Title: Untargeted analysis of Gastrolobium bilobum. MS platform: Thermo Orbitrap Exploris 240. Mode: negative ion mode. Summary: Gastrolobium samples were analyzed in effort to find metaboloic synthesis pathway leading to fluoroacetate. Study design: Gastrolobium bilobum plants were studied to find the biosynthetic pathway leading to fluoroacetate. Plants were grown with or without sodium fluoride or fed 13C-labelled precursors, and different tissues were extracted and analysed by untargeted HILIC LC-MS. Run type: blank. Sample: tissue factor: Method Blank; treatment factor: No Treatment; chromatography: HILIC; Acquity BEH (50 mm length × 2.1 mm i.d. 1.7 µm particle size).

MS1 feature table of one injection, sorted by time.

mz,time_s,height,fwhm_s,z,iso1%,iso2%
191.9321,106,4.5e4,5,-,-,-
328.9978,106,3.8e4,3,-,-,-
273.8830,106,3.0e4,2,-,-,-
165.0225,106,2.8e4,1,-,-,-
204.0855,106,6.8e4,4,-,-,-
100.9047,106,3.4e4,2,-,-,-
238.8701,106,3.1e4,2,-,-,-
126.9050,106,9.1e4,18,-,-,-
256.9207,106,4.3e4,2,-,-,-
162.9868,106,4.2e4,2,-,-,-
223.7983,106,3.3e4,1,-,-,-
188.9331,107,8.2e4,4,-,-,-
102.9488,107,6.7e4,8,-,-,-
79.0176,107,4.7e4,4,-,-,-
140.9861,107,3.9e4,2,-,-,-
294.9821,107,3.9e4,1,-,-,-
188.9418,107,2.7e4,1,-,-,-
252.9783,107,4.3e4,1,-,-,-
182.9780,107,5.7e4,3,-,-,-
353.8960,107,5.2e4,11,-,-,-
325.8621,107,3.7e4,2,-,-,-
317.8799,107,3.7e4,1,-,-,-
417.8544,107,3.4e4,3,-,-,-
462.8049,107,3.2e4,1,-,-,-
174.9559,107,8.8e4,2,-,-,-
184.9160,107,7.6e4,8,-,-,-
375.8781,107,6.2e4,4,-,-,-
210.8842,107,2.9e4,2,-,-,-
510.8812,108,2.9e4,1,-,-,-
308.9161,108,5.7e4,9,-,-,-
386.8591,108,5.2e4,11,-,-,-
278.0005,108,7.3e4,4,-,-,-
212.9649,108,3.0e4,4,-,-,-
330.8993,108,3.6e4,2,-,-,-
174.0020,108,3.4e4,2,-,-,-
232.9441,108,3.1e4,1,-,-,-
202.0725,108,4.5e4,3,-,-,-
371.9010,108,4.2e4,3,-,-,-
234.8723,108,3.4e4,2,-,-,-
472.8337,108,9.0e4,12,-,-,-
122.9756,108,3.3e4,2,-,-,-
196.9943,108,7.6e4,4,-,-,-
154.9474,108,6.0e4,5,-,-,-
421.8835,108,5.9e4,6,-,-,-
294.9821,108,3.8e4,6,-,-,-
142.9818,109,1.4e5,13,-,-,-
378.9184,109,5.7e4,7,-,-,-
101.9809,109,4.1e4,7,-,-,-
219.9630,109,8.7e4,6,-,-,-
220.9598,109,7.8e4,7,-,-,-
100.9050,109,4.4e4,4,-,-,-
190.8884,109,3.2e4,4,-,-,-
404.8464,109,6.6e4,7,-,-,-
227.0543,109,6.3e4,6,-,-,-
57.9757,109,6.1e4,2,-,-,-
192.8405,109,4.0e4,3,-,-,-
296.9408,109,6.0e4,7,-,-,-
240.9455,109,4.9e4,7,-,-,-
417.8541,109,3.1e4,1,-,-,-
248.9728,109,2.6e4,1,-,-,-
546.8397,109,4.5e4,1,-,-,-
255.8804,109,3.9e4,2,-,-,-
460.8834,109,3.9e4,1,-,-,-
232.9246,109,1.3e5,7,-,-,-
328.9041,109,9.1e4,8,-,-,-
173.9575,109,8.7e4,6,-,-,-
227.0605,109,5.9e4,4,-,-,-
174.9544,110,1.0e5,5,-,-,-
66.0098,110,9.6e4,1,-,-,-
242.9998,110,6.8e4,6,-,-,-
240.9288,110,6.4e4,10,-,-,-
310.9310,110,5.9e4,7,-,-,-
163.9858,110,5.7e4,8,-,-,-
398.8864,110,3.2e4,2,-,-,-
234.7615,110,1.7e5,10,-,-,-
247.9600,110,8.6e4,9,-,-,-
212.8817,110,3.1e4,1,-,-,-
200.9529,110,7.0e4,5,-,-,-
248.9521,110,4.2e4,3,-,-,-
182.9779,110,7.5e4,3,-,-,-
125.9000,110,5.0e4,5,-,-,-
252.9035,110,4.0e4,5,-,-,-
82.0285,110,3.3e4,1,-,-,-
207.9187,110,3.2e4,2,-,-,-
278.9302,110,8.5e4,2,-,-,-
396.8919,110,7.5e4,9,-,-,-
327.9061,110,6.2e4,10,-,-,-
230.7664,110,1.6e5,9,-,-,-
230.9984,110,5.1e4,8,-,-,-
356.9406,110,4.5e4,6,-,-,-
265.9506,110,4.4e4,6,-,-,-
123.9021,111,9.1e4,10,-,-,-
226.8013,111,1.1e5,11,-,-,-
234.8323,111,9.9e4,15,-,-,-
160.0377,111,3.2e4,1,-,-,-
464.8793,111,4.2e4,8,-,-,-
376.9203,111,3.5e4,1,-,-,-
137.0245,111,2.8e4,5,-,-,-
318.9521,111,2.7e4,1,-,-,-
452.8496,111,4.6e4,8,-,-,-
182.9990,111,4.1e4,1,-,-,-
117.9287,111,3.7e4,3,-,-,-
221.8006,111,3.0e4,2,-,-,-
259.9182,111,2.8e4,1,-,-,-
371.9010,111,5.3e4,5,-,-,-
376.9041,111,3.3e4,1,-,-,-
224.8034,111,1.5e5,10,-,-,-
242.9435,111,6.5e4,10,-,-,-
180.8130,111,4.9e4,5,-,-,-
79.0176,111,4.0e4,3,-,-,-
463.8809,111,2.9e4,1,-,-,-
401.9254,112,3.5e4,2,-,-,-
248.9690,112,3.0e4,2,-,-,-
392.8955,112,7.4e4,8,-,-,-
398.8866,112,3.8e4,1,-,-,-
330.8989,112,2.7e4,1,-,-,-
178.8152,112,8.9e4,5,-,-,-
236.7590,112,6.5e4,9,-,-,-
478.8517,112,6.0e4,6,-,-,-
236.8305,112,5.9e4,5,-,-,-
446.9059,112,3.7e4,5,-,-,-
174.9559,112,9.5e4,4,-,-,-
98.9719,112,2.2e5,12,-,-,-
374.9067,112,1.1e5,5,-,-,-
117.0192,112,3.3e4,1,-,-,-
212.8819,112,2.9e4,4,-,-,-
135.0425,112,2.7e4,1,-,-,-
196.9469,112,3.9e4,1,-,-,-
320.8907,112,3.7e4,4,-,-,-
159.8694,112,5.2e4,11,-,-,-
210.8841,112,5.0e4,3,-,-,-
248.9522,112,3.8e4,1,-,-,-
210.8977,112,3.1e4,3,-,-,-
442.8940,113,6.8e4,4,-,-,-
458.8678,113,2.6e4,1,-,-,-
157.8720,113,1.6e5,13,-,-,-
306.9192,113,1.4e5,12,-,-,-
598.8530,113,7.8e4,5,-,-,-
324.9082,113,4.9e4,9,-,-,-
318.8721,113,3.8e4,2,-,-,-
90.0278,113,3.4e4,2,-,-,-
259.9187,113,3.1e4,1,-,-,-
225.7958,113,3.0e4,1,-,-,-
540.8215,113,6.7e4,2,-,-,-
182.9779,113,6.0e4,1,-,-,-
223.7983,113,5.6e4,8,-,-,-
614.8280,113,4.4e4,1,-,-,-
184.9929,113,4.0e4,6,-,-,-
411.8813,113,3.4e4,2,-,-,-
322.8931,113,2.7e4,2,-,-,-
68.9957,113,1.3e5,1,-,-,-
100.9047,113,6.4e4,1,-,-,-
443.8653,113,5.7e4,9,-,-,-
520.8367,113,3.0e4,1,-,-,-
244.9855,114,1.1e5,18,-,-,-
322.9139,114,4.1e4,4,-,-,-
376.9038,114,3.2e4,2,-,-,-
66.0098,114,9.8e4,2,-,-,-
121.0394,114,4.2e4,1,-,-,-
161.0456,114,4.0e4,9,-,-,-
157.0118,114,3.5e4,4,-,-,-
96.0203,114,3.4e4,5,-,-,-
332.9220,114,2.2e5,5,-,-,-
176.8174,114,5.2e4,1,-,-,-
191.0561,114,5.1e4,6,-,-,-
363.9731,114,3.7e4,6,-,-,-
367.9065,114,1.2e5,9,-,-,-
227.0575,114,7.4e4,3,-,-,-
546.8393,114,4.3e4,4,-,-,-
117.0193,114,3.6e4,2,-,-,-
264.9345,114,1.6e5,5,-,-,-
249.9639,114,9.4e4,5,-,-,-
395.8936,114,7.0e4,7,-,-,-
333.9382,114,5.1e4,9,-,-,-
439.8886,114,4.2e4,4,-,-,-
184.9844,114,2.7e4,3,-,-,-
84.9907,114,5.6e4,2,-,-,-
112.0153,114,5.3e4,3,-,-,-
179.0561,114,3.1e4,1,-,-,-
145.9236,114,3.0e4,1,-,-,-
530.8657,114,1.4e5,7,-,-,-
230.9698,114,7.4e4,5,-,-,-
401.9257,114,4.4e4,2,-,-,-
510.8814,114,4.4e4,5,-,-,-
400.9093,115,1.7e5,4,-,-,-
666.8403,115,5.2e4,2,-,-,-
558.8875,115,2.8e4,1,-,-,-
468.8966,115,1.5e5,5,-,-,-
100.9049,115,6.7e4,2,-,-,-
318.9522,115,5.9e4,2,-,-,-
250.9648,115,4.3e4,2,-,-,-
50.3250,115,3.3e4,2,-,-,-
536.8841,115,8.8e4,3,-,-,-
729.8502,115,7.1e4,1,-,-,-
604.8714,115,6.6e4,3,-,-,-
187.0976,115,5.2e4,4,-,-,-
221.8006,115,4.3e4,4,-,-,-
521.9136,115,8.8e4,3,-,-,-
227.0534,115,4.5e4,1,-,-,-
453.9260,115,1.1e5,3,-,-,-
